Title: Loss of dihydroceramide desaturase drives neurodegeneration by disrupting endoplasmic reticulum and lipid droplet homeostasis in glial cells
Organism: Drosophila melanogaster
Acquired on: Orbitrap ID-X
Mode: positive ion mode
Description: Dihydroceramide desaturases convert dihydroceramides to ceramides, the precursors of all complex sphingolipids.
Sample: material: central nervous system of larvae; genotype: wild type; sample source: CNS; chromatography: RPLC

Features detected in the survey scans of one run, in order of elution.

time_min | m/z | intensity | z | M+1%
15.21 | 942.576 | 9.7e4 | - | -
15.22 | 412.864 | 4.8e4 | - | -
15.22 | 914.544 | 7.1e4 | 1 | 70
15.23 | 858.482 | 1.6e5 | 1 | 64
15.23 | 440.863 | 1.0e5 | - | -
15.23 | 770.276 | 4.8e4 | 1 | 65
15.24 | 744.260 | 1.6e5 | 1 | 60
15.24 | 943.578 | 6.7e4 | 1 | 43
15.24 | 462.845 | 5.5e4 | - | -
15.24 | 886.513 | 2.9e5 | 1 | 56
15.24 | 928.560 | 2.8e5 | 1 | 69
15.24 | 242.917 | 1.5e5 | - | -
15.24 | 418.881 | 1.2e5 | - | -
15.24 | 743.240 | 8.7e4 | 1 | 60
15.24 | 858.666 | 8.2e4 | - | -
15.27 | 754.561 | 3.1e5 | 1 | 48
15.27 | 739.525 | 2.1e5 | - | -
15.27 | 725.510 | 1.6e5 | - | -
15.27 | 1004.414 | 5.2e4 | 1 | 43
15.28 | 681.472 | 1.5e5 | 1 | 48
15.28 | 960.450 | 1.4e5 | 1 | 39
15.28 | 982.431 | 7.7e4 | 1 | 56
15.28 | 846.456 | 5.0e4 | - | -
15.29 | 940.584 | 5.1e4 | 1 | 73
15.29 | 852.474 | 5.1e4 | - | -
15.29 | 784.486 | 3.2e5 | 1 | 50
15.29 | 938.468 | 1.9e5 | 1 | 48
15.29 | 916.486 | 1.3e5 | - | -
15.29 | 869.464 | 8.4e4 | - | -
15.29 | 828.630 | 8.1e4 | - | -
15.29 | 976.416 | 5.2e4 | - | -
15.30 | 368.389 | 7.9e4 | 1 | 35
15.30 | 824.475 | 5.0e4 | - | -
15.31 | 1480.036 | 1.1e5 | 1 | 103
15.31 | 1413.017 | 7.6e4 | 1 | 82
15.31 | 785.580 | 7.1e4 | 1 | 37
15.31 | 841.643 | 1.5e5 | 1 | 66
15.31 | 917.489 | 8.3e4 | - | -
15.31 | 1496.055 | 7.0e4 | - | -
15.32 | 819.658 | 3.2e5 | - | -
15.32 | 599.503 | 1.7e5 | 1 | 52
15.32 | 827.627 | 1.7e5 | - | -
15.32 | 884.493 | 8.4e4 | - | -
15.33 | 1472.068 | 3.6e5 | 1 | 104
15.33 | 764.510 | 1.4e5 | - | -
15.33 | 578.522 | 8.2e4 | - | -
15.33 | 778.477 | 7.0e4 | - | -
15.33 | 855.578 | 2.7e5 | 1 | 33
15.33 | 770.509 | 2.5e5 | - | -
15.33 | 859.530 | 1.2e5 | - | -
15.33 | 908.517 | 1.2e5 | - | -
15.33 | 1494.048 | 1.1e5 | 1 | 115
15.33 | 853.508 | 8.6e4 | - | -
15.33 | 862.589 | 7.4e4 | - | -
15.33 | 833.496 | 7.3e4 | - | -
15.33 | 385.754 | 6.0e4 | - | -
15.33 | 881.512 | 5.4e4 | - | -
15.34 | 882.606 | 1.2e5 | 1 | 47
15.34 | 710.584 | 5.9e4 | - | -
15.34 | 1124.292 | 5.0e4 | 2 | 117
15.34 | 750.587 | 2.6e5 | 1 | 54
15.34 | 833.674 | 2.6e5 | 1 | 52
15.34 | 733.588 | 2.0e5 | - | -
15.34 | 816.506 | 1.5e5 | 1 | 55
15.34 | 838.552 | 1.0e5 | - | -
15.34 | 752.029 | 8.4e4 | - | -
15.34 | 751.627 | 5.4e4 | - | -
15.34 | 1486.082 | 4.7e4 | 1 | 86
15.35 | 702.507 | 2.4e5 | 1 | 53
15.35 | 820.662 | 1.9e5 | 1 | 37
15.35 | 736.565 | 1.7e5 | - | -
15.35 | 755.037 | 1.7e5 | - | -
15.35 | 771.513 | 1.4e5 | 1 | 30
15.35 | 685.501 | 1.1e5 | - | -
15.35 | 861.490 | 5.9e4 | 2 | 72
15.35 | 1475.078 | 5.8e4 | - | -
15.35 | 885.496 | 4.9e4 | - | -
15.36 | 839.513 | 3.9e5 | 1 | 49
15.36 | 822.523 | 2.4e5 | 1 | 46
15.36 | 577.519 | 2.2e5 | - | -
15.36 | 709.581 | 2.2e5 | - | -
15.36 | 974.463 | 1.3e5 | 1 | 36
15.36 | 860.534 | 7.6e4 | - | -
15.36 | 854.010 | 6.6e4 | 2 | 60
15.36 | 743.545 | 6.4e4 | 2 | 146
15.36 | 864.499 | 5.8e4 | 2 | 90
15.36 | 890.510 | 5.5e4 | - | -
15.36 | 909.521 | 4.9e4 | - | -
15.36 | 837.548 | 1.9e5 | - | -
15.36 | 750.624 | 1.1e5 | - | -
15.36 | 946.465 | 9.8e4 | - | -
15.36 | 751.526 | 8.0e4 | - | -
15.37 | 952.481 | 2.3e5 | 1 | 55
15.37 | 812.494 | 8.5e4 | - | -
15.37 | 744.549 | 4.9e4 | - | -
15.38 | 708.577 | 3.8e5 | - | -
15.38 | 968.447 | 8.2e4 | - | -
15.38 | 686.504 | 6.5e4 | - | -
15.38 | 1128.444 | 5.6e4 | 1 | 55
15.38 | 690.507 | 5.2e4 | - | -
